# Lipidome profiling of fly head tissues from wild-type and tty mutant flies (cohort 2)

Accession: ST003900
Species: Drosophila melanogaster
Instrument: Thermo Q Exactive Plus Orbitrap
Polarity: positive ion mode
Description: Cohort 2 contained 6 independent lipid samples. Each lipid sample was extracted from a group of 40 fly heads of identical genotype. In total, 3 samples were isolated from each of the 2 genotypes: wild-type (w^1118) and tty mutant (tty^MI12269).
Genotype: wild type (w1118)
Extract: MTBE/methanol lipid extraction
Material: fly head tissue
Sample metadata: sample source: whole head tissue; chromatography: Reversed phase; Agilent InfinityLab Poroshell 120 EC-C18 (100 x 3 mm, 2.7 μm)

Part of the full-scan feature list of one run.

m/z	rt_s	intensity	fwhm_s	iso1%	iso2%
601.384	481	1.3e5	12	-	-
456.864	481	6.9e5	23	-	-
545.271	481	1.5e5	16	-	-
371.240	482	1.8e5	12	-	-
366.284	482	1.3e5	12	-	-
433.888	482	1.2e5	18	-	-
331.187	482	3.2e5	18	23	-
459.321	482	2.3e5	16	36	-
458.861	482	2.1e5	20	-	-
466.847	482	2.0e5	22	-	-
578.382	482	1.6e5	8	-	-
579.371	482	1.3e5	8	-	-
434.882	483	4.4e5	22	12	27
445.917	483	2.8e5	23	-	-
556.368	483	2.3e5	12	24	-
499.334	483	1.6e5	12	-	-
431.891	484	1.5e5	21	-	-
470.841	485	3.3e5	22	13	-
432.885	485	9.9e5	23	-	-
428.891	485	6.6e5	22	-	-
447.914	485	5.4e5	21	12	77
335.258	485	4.5e5	19	26	-
534.355	485	4.0e5	11	57	-
639.251	485	2.7e5	14	33	-
451.908	485	1.9e5	22	-	-
840.566	485	1.5e5	10	43	-
612.313	486	6.5e5	16	-	-
510.319	486	2.3e5	9	33	-
796.540	486	2.3e5	10	-	-
327.214	486	2.2e5	16	-	-
1006.651	486	1.8e5	10	-	-
556.870	486	1.4e5	11	-	-
512.343	486	4.8e5	12	54	-
468.844	486	3.9e5	22	-	-
300.165	486	1.5e5	13	-	-
315.135	487	2.1e5	10	-	-
472.838	487	1.7e5	19	-	-
470.251	487	1.3e5	16	-	-
617.269	488	1.1e6	16	-	-
488.274	488	2.5e5	16	-	-
467.296	488	1.9e5	14	-	-
386.326	488	1.4e5	10	-	-
424.245	488	4.5e5	13	-	-
328.215	488	3.6e5	16	-	-
962.625	488	2.9e5	12	59	20
432.265	488	2.1e5	15	-	-
579.282	488	1.4e5	12	-	-
382.113	488	1.3e5	19	-	-
1007.654	488	1.2e5	7	-	-
490.329	489	5.7e5	11	53	-
322.258	489	1.4e5	36	-	-
466.292	490	6.8e5	15	-	-
578.280	490	6.8e5	16	-	-
512.415	490	1.7e5	14	-	-
457.255	490	1.5e5	12	28	-
543.252	490	7.7e5	19	-	-
381.109	490	5.6e5	18	-	-
388.211	490	5.5e5	18	-	-
445.277	490	4.4e5	19	-	-
752.514	490	3.9e5	11	41	-
618.272	490	3.7e5	15	-	-
333.334	490	3.3e5	13	-	-
919.602	490	2.9e5	9	30	-
378.323	490	2.6e5	27	-	-
707.282	490	2.6e5	12	45	-
394.292	490	2.3e5	13	-	-
367.142	490	2.3e5	18	-	-
447.138	490	2.0e5	20	24	-
923.554	490	1.2e5	10	-	-
636.398	490	1.2e5	12	-	-
594.272	491	3.0e5	16	-	-
377.196	491	2.1e5	16	-	-
473.344	491	1.3e5	12	-	-
523.275	491	1.3e5	17	-	-
564.230	491	5.2e5	20	28	-
574.185	492	1.4e5	17	-	-
548.345	492	2.3e5	16	38	-
378.825	492	1.6e5	19	-	-
593.269	493	1.0e6	15	-	-
460.293	493	7.6e5	16	26	-
708.488	493	7.0e5	12	38	12
874.572	493	6.9e5	13	52	-
468.316	493	5.8e5	12	56	-
918.598	493	5.3e5	11	-	-
504.319	493	5.3e5	16	26	-
336.310	493	4.7e5	16	20	-
416.243	493	3.8e5	19	-	-
380.336	493	3.1e5	16	22	-
329.316	493	3.0e5	11	22	-
468.389	493	2.9e5	13	24	-
558.213	493	2.9e5	17	-	-
424.363	493	2.9e5	14	25	-
355.214	493	2.4e5	14	-	-
615.251	493	2.3e5	15	-	-
429.318	493	2.0e5	14	-	-
613.317	493	2.0e5	16	-	-
507.271	493	1.9e5	14	35	45
879.527	493	1.7e5	9	-	-
588.313	493	1.6e5	16	32	-
389.214	493	1.3e5	17	-	-
